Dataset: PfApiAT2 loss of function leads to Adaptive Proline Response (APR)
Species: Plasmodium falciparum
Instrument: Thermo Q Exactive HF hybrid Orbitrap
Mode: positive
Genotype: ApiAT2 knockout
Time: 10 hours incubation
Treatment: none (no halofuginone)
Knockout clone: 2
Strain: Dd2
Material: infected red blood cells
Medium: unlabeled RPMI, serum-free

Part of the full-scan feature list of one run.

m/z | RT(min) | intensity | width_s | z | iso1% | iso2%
350.720 | 11.01 | 1.1e6 | 3 | 1 | 9 | -
124.087 | 11.01 | 6.1e5 | 28 | - | - | -
123.056 | 11.01 | 3.6e5 | 9 | - | - | -
72.081 | 11.02 | 2.5e6 | 1 | - | - | -
102.128 | 11.03 | 1.4e6 | 3 | - | - | -
141.958 | 11.03 | 1.0e6 | 85 | - | - | -
112.112 | 11.05 | 2.6e6 | 3 | - | - | -
215.088 | 11.06 | 3.3e5 | 5 | - | - | -
72.081 | 11.07 | 2.6e6 | 2 | - | - | -
118.086 | 11.07 | 1.4e6 | 3 | - | - | -
214.100 | 11.07 | 4.2e5 | 20 | - | - | -
300.698 | 11.08 | 2.8e5 | 3 | - | - | -
187.218 | 11.08 | 2.7e5 | 3 | - | - | -
186.213 | 11.09 | 4.8e5 | 3 | - | - | -
102.128 | 11.09 | 1.4e6 | 2 | - | - | -
237.150 | 11.09 | 2.6e5 | 5 | - | - | -
300.197 | 11.09 | 7.1e5 | 4 | - | - | -
112.112 | 11.10 | 2.4e6 | 1 | - | - | -
125.986 | 11.10 | 1.3e6 | 28 | - | - | -
186.213 | 11.10 | 6.1e5 | 14 | - | - | -
102.128 | 11.11 | 1.4e6 | 2 | - | - | -
184.063 | 11.13 | 6.1e5 | 5 | - | - | -
72.081 | 11.14 | 2.3e6 | 1 | - | - | -
184.064 | 11.16 | 1.4e6 | 3 | - | - | -
112.112 | 11.16 | 2.5e6 | 7 | 1 | 7 | -
102.128 | 11.16 | 1.5e6 | 6 | - | - | -
245.233 | 11.16 | 5.8e5 | 4 | 1 | 15 | -
146.160 | 11.16 | 5.7e5 | 6 | - | - | -
214.079 | 11.16 | 4.4e5 | 15 | - | - | -
123.056 | 11.16 | 3.1e5 | 32 | - | - | -
72.081 | 11.18 | 2.0e6 | 8 | - | - | -
125.000 | 11.18 | 4.4e5 | 3 | - | - | -
184.087 | 11.18 | 4.1e5 | 13 | - | - | -
243.645 | 11.19 | 3.1e5 | 6 | - | - | -
243.143 | 11.20 | 2.2e6 | 6 | - | - | -
228.037 | 11.20 | 4.9e5 | 12 | - | - | -
283.997 | 11.21 | 3.4e5 | 13 | - | - | -
212.052 | 11.21 | 2.8e5 | 9 | - | - | -
214.081 | 11.21 | 3.9e5 | 8 | - | - | -
215.089 | 11.21 | 3.4e5 | 2 | - | - | -
484.276 | 11.22 | 1.3e6 | 6 | 1 | 21 | -
222.029 | 11.22 | 1.0e6 | 14 | - | - | -
185.070 | 11.22 | 1.0e6 | 14 | - | - | -
104.107 | 11.22 | 1.0e6 | 13 | - | - | -
329.231 | 11.22 | 1.0e6 | 10 | 1 | 17 | -
125.000 | 11.22 | 6.1e5 | 9 | - | - | -
186.214 | 11.22 | 5.4e5 | 8 | - | - | -
286.036 | 11.22 | 2.8e5 | 11 | - | - | -
572.187 | 11.22 | 4.9e5 | 8 | - | - | -
216.096 | 11.23 | 3.0e5 | 5 | - | - | -
550.205 | 11.24 | 4.8e5 | 8 | - | - | -
86.096 | 11.24 | 2.7e5 | 3 | - | - | -
389.121 | 11.25 | 2.5e6 | 10 | 1 | 13 | -
186.077 | 11.25 | 2.2e6 | 14 | 1 | 7 | -
102.128 | 11.25 | 1.4e6 | 8 | - | - | -
207.058 | 11.25 | 5.9e5 | 13 | - | - | -
184.090 | 11.25 | 2.7e5 | 11 | - | - | -
184.084 | 11.25 | 7.6e5 | 11 | - | - | -
203.047 | 11.25 | 4.3e5 | 2 | - | - | -
294.579 | 11.25 | 3.4e5 | 4 | - | - | -
186.214 | 11.26 | 4.6e5 | 5 | - | - | -
268.025 | 11.26 | 3.0e5 | 12 | - | - | -
184.065 | 11.27 | 2.1e6 | 7 | - | - | -
146.159 | 11.27 | 5.7e5 | 6 | - | - | -
215.088 | 11.30 | 3.4e5 | 4 | - | - | -
298.187 | 11.30 | 3.3e5 | 6 | - | - | -
112.112 | 11.31 | 1.6e6 | 2 | - | - | -
214.098 | 11.32 | 3.5e5 | 18 | - | - | -
72.081 | 11.33 | 2.0e6 | 3 | - | - | -
146.159 | 11.33 | 5.4e5 | 6 | - | - | -
216.096 | 11.33 | 3.4e5 | 18 | - | - | -
184.066 | 11.36 | 1.1e6 | 7 | - | - | -
112.112 | 11.36 | 1.8e6 | 4 | - | - | -
118.086 | 11.37 | 1.1e6 | 9 | 1 | 9 | -
186.213 | 11.38 | 4.9e5 | 5 | - | - | -
124.087 | 11.38 | 4.6e5 | 4 | - | - | -
129.102 | 11.38 | 1.5e6 | 6 | - | - | -
72.081 | 11.38 | 1.7e6 | 2 | - | - | -
144.982 | 11.39 | 5.1e5 | 5 | - | - | -
146.981 | 11.39 | 3.1e5 | 3 | - | - | -
186.213 | 11.39 | 5.1e5 | 16 | - | - | -
146.159 | 11.39 | 5.0e5 | 9 | - | - | -
102.128 | 11.40 | 1.3e6 | 6 | - | - | -
72.081 | 11.41 | 2.1e6 | 5 | - | - | -
144.982 | 11.41 | 4.5e5 | 13 | - | - | -
118.065 | 11.42 | 9.0e5 | 85 | - | - | -
184.065 | 11.42 | 6.1e5 | 9 | - | - | -
84.081 | 11.42 | 3.1e5 | 2 | - | - | -
112.112 | 11.43 | 1.3e6 | 2 | - | - | -
190.157 | 11.43 | 5.9e5 | 3 | - | - | -
124.087 | 11.43 | 4.2e5 | 2 | - | - | -
130.086 | 11.44 | 2.4e6 | 3 | - | - | -
377.311 | 11.44 | 3.0e5 | 3 | - | - | -
191.163 | 11.44 | 2.8e5 | 4 | - | - | -
152.068 | 11.44 | 2.8e5 | 4 | - | - | -
130.086 | 11.46 | 2.5e6 | 2 | - | - | -
190.157 | 11.46 | 7.3e5 | 1 | - | - | -
161.165 | 11.46 | 5.9e5 | 9 | - | - | -
124.087 | 11.46 | 5.5e5 | 11 | - | - | -
211.141 | 11.46 | 3.7e5 | 5 | - | - | -
84.081 | 11.46 | 2.9e5 | 1 | - | - | -
102.128 | 11.47 | 1.4e6 | 4 | - | - | -
190.157 | 11.47 | 5.3e5 | 2 | - | - | -
214.647 | 11.48 | 7.0e5 | 6 | 2 | 24 | -
89.060 | 11.50 | 2.9e5 | 153 | - | - | -
215.088 | 11.50 | 3.2e5 | 2 | - | - | -
75.100 | 11.52 | 7.2e5 | 14 | - | - | -
186.230 | 11.52 | 5.2e5 | 61 | - | - | -
146.159 | 11.53 | 4.5e5 | 5 | - | - | -
125.986 | 11.53 | 9.5e5 | 2 | - | - | -
112.112 | 11.55 | 1.5e6 | 19 | - | - | -
146.159 | 11.56 | 5.0e5 | 5 | - | - | -
214.079 | 11.56 | 4.2e5 | 9 | - | - | -
184.066 | 11.57 | 4.1e5 | 9 | - | - | -
216.096 | 11.57 | 3.1e5 | 18 | - | - | -
72.081 | 11.57 | 1.7e6 | 1 | - | - | -
102.128 | 11.57 | 1.4e6 | 4 | - | - | -
184.065 | 11.58 | 2.8e5 | 12 | - | - | -
186.213 | 11.59 | 5.2e5 | 6 | - | - | -
634.347 | 11.59 | 3.0e5 | 2 | - | - | -
72.081 | 11.59 | 1.8e6 | 3 | - | - | -
118.086 | 11.59 | 1.3e6 | 15 | - | - | -
634.598 | 11.59 | 3.0e5 | 4 | - | - | -
214.100 | 11.60 | 4.6e5 | 33 | - | - | -
125.986 | 11.60 | 1.1e6 | 7 | - | - | -
252.163 | 11.62 | 1.7e6 | 5 | 2 | 31 | -
102.128 | 11.63 | 1.2e6 | 1 | - | - | -
146.159 | 11.63 | 4.8e5 | 8 | - | - | -
72.081 | 11.63 | 1.8e6 | 2 | 1 | 6 | -
144.982 | 11.64 | 3.6e5 | 55 | - | - | -
102.128 | 11.65 | 1.3e6 | 6 | - | - | -
118.086 | 11.66 | 1.3e6 | 3 | - | - | -
84.960 | 11.66 | 5.2e5 | 16 | - | - | -
187.218 | 11.66 | 2.9e5 | 5 | - | - | -
125.986 | 11.67 | 1.0e6 | 7 | - | - | -
124.087 | 11.67 | 4.7e5 | 5 | - | - | -
229.154 | 11.67 | 2.9e5 | 6 | - | - | -
180.131 | 11.68 | 6.0e5 | 6 | - | - | -
118.086 | 11.69 | 1.3e6 | 1 | - | - | -
489.114 | 11.70 | 1.7e6 | 6 | 1 | 18 | 4
186.213 | 11.71 | 5.1e5 | 7 | - | - | -
118.086 | 11.72 | 1.1e6 | 1 | - | - | -
186.213 | 11.74 | 4.8e5 | 8 | - | - | -
146.159 | 11.74 | 4.5e5 | 7 | - | - | -
187.218 | 11.76 | 2.6e5 | 7 | - | - | -
102.128 | 11.78 | 1.3e6 | 3 | - | - | -
112.112 | 11.78 | 1.3e6 | 2 | - | - | -
146.159 | 11.78 | 4.4e5 | 5 | - | - | -
72.081 | 11.79 | 1.5e6 | 2 | - | - | -
125.986 | 11.79 | 1.0e6 | 2 | 1 | 6 | -
186.213 | 11.79 | 5.1e5 | 9 | - | - | -
214.079 | 11.80 | 4.5e5 | 19 | - | - | -
124.087 | 11.80 | 4.6e5 | 6 | - | - | -
72.081 | 11.81 | 1.7e6 | 2 | - | - | -
118.086 | 11.81 | 1.4e6 | 7 | - | - | -
112.112 | 11.81 | 1.3e6 | 2 | - | - | -
131.162 | 11.81 | 6.5e5 | 22 | - | - | -
146.159 | 11.83 | 4.1e5 | 7 | - | - | -
72.081 | 11.84 | 1.4e6 | 2 | - | - | -
102.128 | 11.86 | 1.4e6 | 8 | - | - | -
343.706 | 11.87 | 4.4e5 | 5 | - | - | -
72.081 | 11.87 | 1.5e6 | 4 | - | - | -
118.086 | 11.87 | 1.4e6 | 2 | - | - | -
112.112 | 11.87 | 1.3e6 | 3 | - | - | -
125.986 | 11.88 | 9.3e5 | 2 | - | - | -
186.213 | 11.88 | 5.6e5 | 9 | - | - | -
146.159 | 11.88 | 4.6e5 | 5 | - | - | -
124.087 | 11.91 | 4.6e5 | 11 | - | - | -
187.218 | 11.91 | 2.7e5 | 2 | - | - | -
125.986 | 11.91 | 1.0e6 | 3 | - | - | -
72.081 | 11.92 | 1.6e6 | 2 | - | - | -
75.100 | 11.92 | 8.2e5 | 12 | - | - | -
214.100 | 11.92 | 3.6e5 | 3 | - | - | -
112.112 | 11.96 | 1.3e6 | 4 | - | - | -
125.986 | 11.96 | 1.0e6 | 2 | - | - | -
214.099 | 11.96 | 4.0e5 | 5 | - | - | -
72.081 | 11.97 | 1.4e6 | 2 | - | - | -
125.986 | 11.98 | 1.0e6 | 4 | - | - | -
146.159 | 11.98 | 4.0e5 | 5 | - | - | -
118.086 | 11.99 | 1.3e6 | 3 | - | - | -
72.081 | 11.99 | 1.4e6 | 3 | - | - | -
84.960 | 11.99 | 4.9e5 | 41 | - | - | -
118.065 | 12.00 | 7.3e5 | 4 | - | - | -
215.088 | 12.00 | 3.2e5 | 4 | - | - | -
163.133 | 12.02 | 2.1e6 | 15 | - | - | -
186.214 | 12.02 | 5.6e5 | 10 | - | - | -
473.119 | 12.03 | 1.7e6 | 7 | 1 | 17 | -
102.128 | 12.03 | 1.3e6 | 3 | - | - | -
118.086 | 12.03 | 1.2e6 | 2 | - | - | -
344.065 | 12.03 | 5.0e5 | 6 | - | - | -
214.081 | 12.03 | 4.6e5 | 49 | - | - | -
186.214 | 12.03 | 4.6e5 | 6 | - | - | -
187.218 | 12.03 | 2.9e5 | 2 | - | - | -
72.081 | 12.04 | 1.4e6 | 3 | - | - | -
214.099 | 12.04 | 4.0e5 | 11 | - | - | -
112.112 | 12.04 | 1.1e6 | 1 | - | - | -
112.112 | 12.06 | 1.1e6 | 1 | - | - | -
112.051 | 12.06 | 4.8e5 | 6 | - | - | -
187.218 | 12.07 | 2.9e5 | 5 | - | - | -
102.128 | 12.08 | 1.3e6 | 4 | - | - | -
125.986 | 12.08 | 9.8e5 | 2 | - | - | -
215.088 | 12.08 | 3.1e5 | 1 | - | - | -
118.086 | 12.09 | 1.3e6 | 7 | - | - | -
112.112 | 12.09 | 1.1e6 | 2 | - | - | -
72.081 | 12.09 | 1.5e6 | 3 | - | - | -
125.986 | 12.09 | 1.1e6 | 8 | - | - | -
186.213 | 12.09 | 5.5e5 | 6 | - | - | -
124.087 | 12.09 | 4.3e5 | 5 | - | - | -
215.088 | 12.14 | 3.3e5 | 3 | - | - | -
102.128 | 12.15 | 1.3e6 | 2 | - | - | -
124.087 | 12.15 | 4.6e5 | 2 | - | - | -
72.081 | 12.16 | 1.4e6 | 4 | - | - | -
112.112 | 12.17 | 1.1e6 | 5 | - | - | -
146.160 | 12.17 | 3.6e5 | 9 | - | - | -
102.128 | 12.17 | 1.3e6 | 3 | - | - | -
75.100 | 12.17 | 8.0e5 | 2 | - | - | -
186.213 | 12.17 | 5.0e5 | 6 | - | - | -
72.081 | 12.18 | 1.3e6 | 2 | - | - | -
186.230 | 12.18 | 5.1e5 | 34 | - | - | -
118.086 | 12.20 | 1.2e6 | 2 | - | - | -
186.215 | 12.20 | 5.4e5 | 2 | - | - | -
163.133 | 12.20 | 1.9e6 | 5 | - | - | -
186.213 | 12.20 | 5.2e5 | 12 | - | - | -
72.081 | 12.20 | 1.4e6 | 1 | - | - | -
118.065 | 12.21 | 7.9e5 | 12 | - | - | -
187.218 | 12.22 | 2.9e5 | 7 | - | - | -
72.081 | 12.22 | 1.4e6 | 3 | - | - | -
118.086 | 12.22 | 1.3e6 | 2 | - | - | -
125.986 | 12.23 | 9.1e5 | 1 | - | - | -
214.100 | 12.23 | 4.8e5 | 45 | - | - | -
118.086 | 12.26 | 1.2e6 | 1 | - | - | -
187.218 | 12.26 | 2.9e5 | 1 | - | - | -
163.133 | 12.28 | 2.0e6 | 7 | - | - | -
102.128 | 12.28 | 1.3e6 | 5 | - | - | -
83.060 | 12.28 | 3.4e5 | 123 | - | - | -
118.086 | 12.28 | 1.2e6 | 2 | - | - | -
124.087 | 12.28 | 4.0e5 | 11 | - | - | -
112.112 | 12.29 | 1.0e6 | 8 | - | - | -
102.128 | 12.30 | 1.4e6 | 4 | - | - | -
118.086 | 12.31 | 1.1e6 | 1 | - | - | -
118.065 | 12.32 | 7.6e5 | 23 | - | - | -
186.213 | 12.32 | 5.0e5 | 10 | - | - | -
187.218 | 12.32 | 2.6e5 | 2 | 1 | 18 | -
72.081 | 12.32 | 1.3e6 | 5 | - | - | -
313.733 | 12.32 | 3.3e5 | 5 | 2 | 37 | -
118.086 | 12.33 | 1.3e6 | 2 | - | - | -
146.159 | 12.35 | 3.5e5 | 18 | - | - | -
72.081 | 12.36 | 1.4e6 | 3 | - | - | -
118.086 | 12.36 | 1.2e6 | 2 | - | - | -
215.088 | 12.36 | 2.9e5 | 2 | - | - | -
102.128 | 12.37 | 1.3e6 | 6 | - | - | -
112.112 | 12.37 | 9.2e5 | 2 | - | - | -
131.162 | 12.39 | 6.5e5 | 65 | - | - | -
186.214 | 12.40 | 5.2e5 | 8 | - | - | -
124.087 | 12.40 | 4.1e5 | 5 | - | - | -
118.087 | 12.40 | 1.2e6 | 3 | - | - | -
112.112 | 12.40 | 9.9e5 | 21 | - | - | -
186.230 | 12.40 | 5.1e5 | 13 | - | - | -
124.087 | 12.43 | 3.9e5 | 3 | 1 | 11 | -
163.133 | 12.43 | 2.1e6 | 5 | - | - | -
125.986 | 12.43 | 1.0e6 | 21 | - | - | -
118.086 | 12.44 | 1.1e6 | 1 | - | - | -
187.218 | 12.44 | 2.7e5 | 3 | - | - | -
186.213 | 12.45 | 4.9e5 | 5 | - | - | -
118.086 | 12.46 | 1.3e6 | 3 | - | - | -
186.215 | 12.46 | 3.9e5 | 2 | - | - | -
186.230 | 12.47 | 4.8e5 | 40 | - | - | -
72.081 | 12.49 | 1.4e6 | 3 | - | - | -
147.168 | 12.50 | 3.3e6 | 1 | - | - | -
186.213 | 12.51 | 5.0e5 | 3 | - | - | -
163.133 | 12.52 | 2.2e6 | 22 | - | - | -
72.081 | 12.53 | 1.3e6 | 4 | - | - | -
102.128 | 12.54 | 1.2e6 | 6 | - | - | -
118.086 | 12.57 | 1.2e6 | 3 | - | - | -
186.213 | 12.57 | 4.8e5 | 5 | - | - | -
72.081 | 12.58 | 1.2e6 | 4 | - | - | -
216.096 | 12.62 | 2.9e5 | 54 | - | - | -
187.218 | 12.62 | 2.7e5 | 3 | - | - | -
72.081 | 12.63 | 1.6e6 | 2 | - | - | -
102.128 | 12.63 | 1.3e6 | 6 | - | - | -
186.213 | 12.63 | 5.9e5 | 7 | - | - | -
84.960 | 12.63 | 4.7e5 | 16 | - | - | -
124.087 | 12.63 | 3.8e5 | 12 | - | - | -
104.107 | 12.63 | 2.8e5 | 20 | - | - | -
118.086 | 12.63 | 1.2e6 | 2 | - | - | -
215.088 | 12.65 | 3.3e5 | 6 | - | - | -
186.213 | 12.65 | 5.2e5 | 9 | - | - | -
75.100 | 12.67 | 7.9e5 | 9 | - | - | -
186.214 | 12.67 | 5.0e5 | 8 | - | - | -
118.086 | 12.68 | 1.2e6 | 4 | - | - | -
125.986 | 12.70 | 8.3e5 | 1 | - | - | -
141.958 | 12.72 | 6.7e5 | 64 | - | - | -
102.128 | 12.72 | 1.2e6 | 1 | - | - | -
124.087 | 12.72 | 3.2e5 | 2 | - | - | -
125.986 | 12.73 | 9.8e5 | 2 | - | - | -
186.215 | 12.74 | 4.5e5 | 3 | - | - | -
187.218 | 12.74 | 2.8e5 | 2 | - | - | -
102.128 | 12.78 | 1.2e6 | 2 | - | - | -
760.422 | 12.78 | 3.9e5 | 5 | - | - | -
72.081 | 12.79 | 1.2e6 | 9 | - | - | -
760.311 | 12.79 | 3.2e5 | 3 | 3 | 124 | -
760.756 | 12.81 | 3.1e5 | 1 | - | - | -
141.958 | 12.83 | 6.6e5 | 9 | - | - | -
102.128 | 12.84 | 1.3e6 | 3 | - | - | -
125.986 | 12.86 | 1.0e6 | 6 | - | - | -
72.081 | 12.86 | 1.2e6 | 2 | - | - | -
124.087 | 12.86 | 3.7e5 | 12 | - | - | -
102.128 | 12.87 | 1.1e6 | 1 | - | - | -
141.958 | 12.89 | 6.3e5 | 2 | - | - | -
112.112 | 12.90 | 9.7e5 | 6 | - | - | -
216.096 | 12.90 | 2.9e5 | 36 | - | - | -
102.128 | 12.93 | 1.2e6 | 6 | - | - | -
147.168 | 12.94 | 2.7e6 | 1 | - | - | -
75.100 | 12.94 | 6.3e5 | 2 | - | - | -
124.087 | 12.95 | 3.1e5 | 2 | - | - | -
118.086 | 12.95 | 1.2e6 | 2 | - | - | -
72.081 | 12.95 | 1.1e6 | 3 | - | - | -
125.986 | 12.98 | 8.9e5 | 3 | - | - | -
186.214 | 12.98 | 4.6e5 | 8 | - | - | -
124.087 | 12.98 | 3.7e5 | 3 | - | - | -
102.128 | 12.98 | 1.1e6 | 3 | - | - | -
84.960 | 12.99 | 5.0e5 | 52 | - | - | -
125.986 | 13.00 | 9.8e5 | 2 | - | - | -
163.133 | 13.02 | 2.1e6 | 13 | - | - | -
72.081 | 13.02 | 1.2e6 | 6 | - | - | -
186.214 | 13.03 | 4.3e5 | 2 | - | - | -
74.095 | 13.03 | 3.8e5 | 1 | - | - | -
187.218 | 13.03 | 2.7e5 | 3 | 1 | 18 | -
186.230 | 13.03 | 5.7e5 | 39 | - | - | -
215.088 | 13.03 | 3.5e5 | 3 | - | - | -
118.086 | 13.04 | 1.1e6 | 5 | - | - | -
186.213 | 13.04 | 5.7e5 | 18 | - | - | -
163.133 | 13.06 | 2.0e6 | 10 | - | - | -
147.168 | 13.06 | 2.9e6 | 8 | - | - | -
160.023 | 13.08 | 4.6e5 | 292 | - | - | -
72.081 | 13.09 | 9.7e5 | 1 | - | - | -
102.128 | 13.10 | 1.2e6 | 6 | - | - | -
125.986 | 13.11 | 9.1e5 | 3 | - | - | -
112.112 | 13.11 | 8.3e5 | 11 | - | - | -
118.086 | 13.12 | 1.1e6 | 5 | - | - | -
72.081 | 13.13 | 1.0e6 | 2 | - | - | -
187.218 | 13.13 | 2.7e5 | 5 | - | - | -
125.986 | 13.14 | 8.9e5 | 2 | - | - | -
186.213 | 13.14 | 5.3e5 | 8 | - | - | -
146.159 | 13.14 | 2.9e5 | 14 | - | - | -
72.081 | 13.16 | 9.6e5 | 1 | - | - | -
215.088 | 13.18 | 3.1e5 | 4 | - | - | -
186.213 | 13.19 | 4.8e5 | 7 | - | - | -
146.159 | 13.19 | 2.7e5 | 12 | - | - | -
72.081 | 13.21 | 1.0e6 | 2 | - | - | -
163.133 | 13.22 | 2.2e6 | 4 | - | - | -
118.065 | 13.22 | 8.0e5 | 28 | - | - | -
118.086 | 13.25 | 1.2e6 | 3 | - | - | -
72.081 | 13.25 | 9.4e5 | 3 | - | - | -
186.215 | 13.27 | 5.0e5 | 7 | - | - | -
75.100 | 13.27 | 6.8e5 | 2 | - | - | -
163.133 | 13.28 | 2.1e6 | 5 | - | - | -
102.128 | 13.28 | 1.2e6 | 5 | - | - | -
125.986 | 13.28 | 1.0e6 | 10 | - | - | -
112.112 | 13.28 | 8.4e5 | 23 | - | - | -
131.162 | 13.28 | 7.6e5 | 25 | - | - | -
124.087 | 13.28 | 4.7e5 | 16 | - | - | -
214.079 | 13.29 | 5.1e5 | 150 | - | - | -
214.081 | 13.29 | 5.1e5 | 93 | - | - | -
72.081 | 13.30 | 9.4e5 | 2 | - | - | -
187.218 | 13.30 | 3.0e5 | 6 | - | - | -
118.086 | 13.32 | 1.1e6 | 4 | - | - | -
158.154 | 13.32 | 4.2e5 | 124 | - | - | -
279.686 | 13.34 | 2.2e6 | 9 | - | - | -
163.133 | 13.35 | 1.9e6 | 2 | - | - | -
102.128 | 13.35 | 1.3e6 | 2 | - | - | -
72.081 | 13.35 | 9.5e5 | 3 | - | - | -
280.187 | 13.35 | 7.5e5 | 9 | 2 | 26 | -
187.218 | 13.35 | 2.8e5 | 5 | - | - | -
186.213 | 13.36 | 5.6e5 | 13 | - | - | -
131.163 | 13.36 | 5.2e5 | 2 | - | - | -
114.092 | 13.38 | 4.4e5 | 162 | - | - | -
118.086 | 13.39 | 1.1e6 | 5 | - | - | -
72.081 | 13.39 | 1.1e6 | 1 | - | - | -
125.986 | 13.39 | 9.0e5 | 7 | - | - | -
141.958 | 13.39 | 8.4e5 | 40 | 1 | 6 | -
147.168 | 13.39 | 2.7e6 | 3 | - | - | -
102.128 | 13.40 | 1.2e6 | 3 | - | - | -
118.065 | 13.42 | 7.8e5 | 16 | - | - | -
72.081 | 13.42 | 9.7e5 | 2 | - | - | -
124.087 | 13.42 | 3.9e5 | 11 | - | - | -
186.213 | 13.43 | 5.3e5 | 6 | - | - | -
102.128 | 13.43 | 1.2e6 | 2 | - | - | -
72.081 | 13.44 | 9.5e5 | 2 | - | - | -
187.218 | 13.47 | 2.9e5 | 5 | - | - | -
102.128 | 13.47 | 1.2e6 | 2 | - | - | -
163.133 | 13.49 | 2.2e6 | 11 | - | - | -
72.081 | 13.49 | 9.9e5 | 2 | - | - | -
118.086 | 13.50 | 1.2e6 | 5 | - | - | -
124.087 | 13.52 | 3.0e5 | 2 | - | - | -
102.128 | 13.52 | 1.3e6 | 6 | - | - | -
187.218 | 13.52 | 2.7e5 | 4 | - | - | -
72.081 | 13.57 | 8.0e5 | 1 | - | - | -
186.214 | 13.57 | 4.7e5 | 2 | - | - | -
186.213 | 13.59 | 5.0e5 | 7 | - | - | -
